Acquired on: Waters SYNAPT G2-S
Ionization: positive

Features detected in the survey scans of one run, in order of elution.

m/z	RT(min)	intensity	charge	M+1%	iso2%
724.778	11.43	3.6e2	-	-	-
149.084	11.43	3.5e2	-	-	-
745.594	11.43	3.5e2	-	-	-
426.822	11.43	3.1e2	-	-	-
788.598	11.43	2.3e2	-	-	-
221.073	11.43	2.1e2	-	-	-
389.096	11.49	7.7e2	-	-	-
766.751	11.49	4.2e2	-	-	-
347.131	11.49	4.1e2	-	-	-
464.864	11.49	3.5e2	-	-	-
377.210	11.49	3.0e2	-	-	-
761.589	11.49	2.5e2	-	-	-
431.390	11.49	2.3e2	-	-	-
546.811	11.49	2.3e2	-	-	-
407.131	11.49	2.2e2	-	-	-
164.128	11.49	2.2e2	-	-	-
243.158	11.49	2.1e2	-	-	-
454.829	11.49	2.1e2	-	-	-
663.450	11.56	1.9e3	-	-	-
708.509	11.56	1.6e3	-	-	-
357.147	11.56	1.5e3	-	-	-
640.444	11.56	6.0e2	-	-	-
216.128	11.56	5.4e2	-	-	-
135.092	11.56	4.2e2	-	-	-
593.219	11.56	3.9e2	-	-	-
352.102	11.56	3.6e2	-	-	-
232.170	11.56	3.1e2	-	-	-
565.234	11.56	2.7e2	-	-	-
169.135	11.56	2.4e2	-	-	-
193.109	11.56	2.4e2	-	-	-
374.123	11.62	3.3e2	-	-	-
327.381	11.62	2.8e2	-	-	-
350.265	11.62	2.3e2	-	-	-
377.120	11.70	1.1e3	-	-	-
243.122	11.70	7.7e2	-	-	-
163.123	11.70	4.4e2	-	-	-
167.118	11.70	4.3e2	-	-	-
441.107	11.70	4.3e2	-	-	-
359.204	11.70	2.4e2	-	-	-
164.144	11.70	2.4e2	-	-	-
362.151	11.70	2.4e2	-	-	-
233.142	11.70	2.2e2	-	-	-
329.159	11.70	2.2e2	-	-	-
152.119	11.76	7.5e2	-	-	-
149.108	11.76	5.5e2	-	-	-
485.301	11.76	5.4e2	-	-	-
469.328	11.76	3.8e2	-	-	-
157.084	11.76	3.5e2	-	-	-
266.844	11.76	3.4e2	-	-	-
140.069	11.76	2.8e2	-	-	-
588.810	11.76	2.8e2	-	-	-
251.045	11.76	2.7e2	-	-	-
164.082	11.76	2.5e2	-	-	-
391.157	11.76	2.3e2	-	-	-
232.155	11.76	2.0e2	-	-	-
236.170	11.84	4.4e2	-	-	-
331.212	11.84	4.1e2	-	-	-
153.103	11.84	4.1e2	-	-	-
187.097	11.84	3.9e2	-	-	-
421.232	11.84	3.4e2	-	-	-
165.048	11.84	3.4e2	-	-	-
380.899	11.84	3.2e2	-	-	-
259.078	11.84	2.7e2	-	-	-
548.822	11.84	2.5e2	-	-	-
683.287	11.84	2.3e2	-	-	-
176.081	11.84	2.3e2	-	-	-
750.788	11.89	6.1e2	-	-	-
733.543	11.89	2.9e2	-	-	-
747.554	11.89	2.6e2	-	-	-
172.112	11.89	2.3e2	-	-	-
691.489	11.95	7.9e2	-	-	-
271.188	11.95	7.8e2	-	-	-
817.673	11.95	3.2e2	-	-	-
803.658	11.95	3.2e2	-	-	-
181.133	11.95	2.5e2	-	-	-
125.108	12.03	1.9e3	-	-	-
498.900	12.03	3.9e2	-	-	-
197.129	12.03	2.0e2	-	-	-
177.102	12.03	1.9e2	-	-	-
634.875	12.03	1.7e2	-	-	-
162.103	12.09	1.1e3	-	-	-
164.119	12.09	7.3e2	-	-	-
130.065	12.09	5.2e2	-	-	-
114.092	12.09	3.6e2	-	-	-
400.217	12.09	3.5e2	-	-	-
849.629	12.09	2.2e2	-	-	-
243.929	12.09	2.1e2	-	-	-
178.134	12.16	4.2e2	-	-	-
355.288	12.16	3.5e2	-	-	-
120.081	12.16	3.5e2	-	-	-
181.109	12.16	3.4e2	-	-	-
831.665	12.16	3.0e2	-	-	-
719.520	12.16	3.0e2	-	-	-
604.781	12.16	2.7e2	-	-	-
577.245	12.16	2.5e2	-	-	-
646.757	12.16	2.0e2	-	-	-
230.248	12.22	7.5e2	-	-	-
152.108	12.22	3.7e2	-	-	-
317.051	12.22	3.2e2	-	-	-
277.105	12.22	2.9e2	-	-	-
202.134	12.22	2.7e2	-	-	-
153.138	12.22	2.6e2	-	-	-
768.757	12.22	2.5e2	-	-	-
172.153	12.22	2.4e2	-	-	-
273.167	12.30	2.1e3	-	-	-
289.068	12.30	7.0e2	-	-	-
308.206	12.30	3.6e2	-	-	-
304.298	12.30	3.4e2	-	-	-
184.111	12.30	3.3e2	-	-	-
386.842	12.30	3.3e2	-	-	-
289.155	12.30	3.3e2	-	-	-
164.143	12.30	3.0e2	-	-	-
257.100	12.30	2.8e2	-	-	-
329.231	12.30	2.6e2	-	-	-
183.095	12.30	2.2e2	-	-	-
559.095	12.30	2.2e2	-	-	-
810.738	12.30	2.1e2	-	-	-
833.683	12.30	1.9e2	-	-	-
123.092	12.36	1.7e3	-	-	-
353.209	12.36	4.0e2	-	-	-
347.132	12.36	3.6e2	-	-	-
412.846	12.36	3.1e2	-	-	-
756.724	12.36	3.0e2	-	-	-
164.093	12.36	2.7e2	-	-	-
181.073	12.36	2.6e2	-	-	-
350.267	12.36	2.5e2	-	-	-
200.118	12.36	2.5e2	-	-	-
329.195	12.36	2.2e2	-	-	-
137.108	12.41	1.0e3	-	-	-
243.120	12.41	7.9e2	-	-	-
139.087	12.41	5.8e2	-	-	-
846.700	12.41	4.1e2	-	-	-
286.950	12.41	2.9e2	-	-	-
358.368	12.41	2.6e2	-	-	-
345.183	12.41	2.5e2	-	-	-
353.077	12.41	2.5e2	-	-	-
437.206	12.41	1.8e2	-	-	-
136.087	12.49	5.9e2	-	-	-
215.090	12.49	5.7e2	-	-	-
166.109	12.49	5.4e2	-	-	-
789.597	12.49	5.3e2	-	-	-
188.119	12.49	3.8e2	-	-	-
414.267	12.49	3.3e2	-	-	-
505.166	12.49	3.2e2	-	-	-
189.052	12.49	2.9e2	-	-	-
166.134	12.49	2.9e2	-	-	-
283.225	12.49	2.8e2	-	-	-
815.615	12.49	2.7e2	-	-	-
287.147	12.49	2.6e2	-	-	-
395.240	12.49	2.4e2	-	-	-
258.139	12.49	2.2e2	-	-	-
736.814	12.49	2.0e2	-	-	-
174.128	12.55	1.2e3	-	-	-
335.125	12.55	5.1e2	-	-	-
174.103	12.55	4.4e2	-	-	-
185.118	12.55	3.5e2	-	-	-
788.598	12.55	3.4e2	-	-	-
747.550	12.55	2.6e2	-	-	-
204.148	12.55	2.3e2	-	-	-
685.201	12.55	2.2e2	-	-	-
441.296	12.55	2.2e2	-	-	-
382.320	12.55	2.0e2	-	-	-
829.721	12.55	1.9e2	-	-	-
779.148	12.63	1.2e3	1	68	65
758.218	12.63	1.1e3	1	58	50
787.583	12.63	9.8e2	1	47	-
151.123	12.63	5.7e2	-	-	-
834.736	12.63	5.3e2	-	-	-
191.118	12.63	3.7e2	-	-	-
165.139	12.63	3.7e2	-	-	-
802.789	12.63	3.4e2	-	-	-
617.246	12.63	3.2e2	-	-	-
126.067	12.63	2.5e2	-	-	-
290.848	12.63	2.1e2	-	-	-
180.102	12.63	2.1e2	-	-	-
847.703	12.63	1.9e2	-	-	-
363.106	12.63	1.7e2	-	-	-
817.665	12.69	7.3e2	-	-	-
483.177	12.69	7.1e2	-	-	-
467.204	12.69	6.4e2	-	-	-
463.869	12.69	3.9e2	-	-	-
113.071	12.69	3.3e2	-	-	-
415.152	12.69	3.2e2	-	-	-
241.177	12.69	3.1e2	-	-	-
376.221	12.69	2.6e2	-	-	-
162.127	12.69	2.6e2	-	-	-
156.080	12.69	2.5e2	-	-	-
684.792	12.69	2.3e2	-	-	-
771.610	12.69	2.2e2	-	-	-
333.094	12.77	1.1e3	-	-	-
499.152	12.77	4.9e2	-	-	-
305.156	12.77	4.9e2	-	-	-
181.096	12.77	4.2e2	-	-	-
240.004	12.77	3.7e2	-	-	-
684.202	12.77	3.3e2	-	-	-
417.116	12.77	3.3e2	-	-	-
177.102	12.77	3.3e2	-	-	-
205.109	12.77	3.1e2	-	-	-
470.806	12.77	2.9e2	-	-	-
141.983	12.77	2.2e2	-	-	-
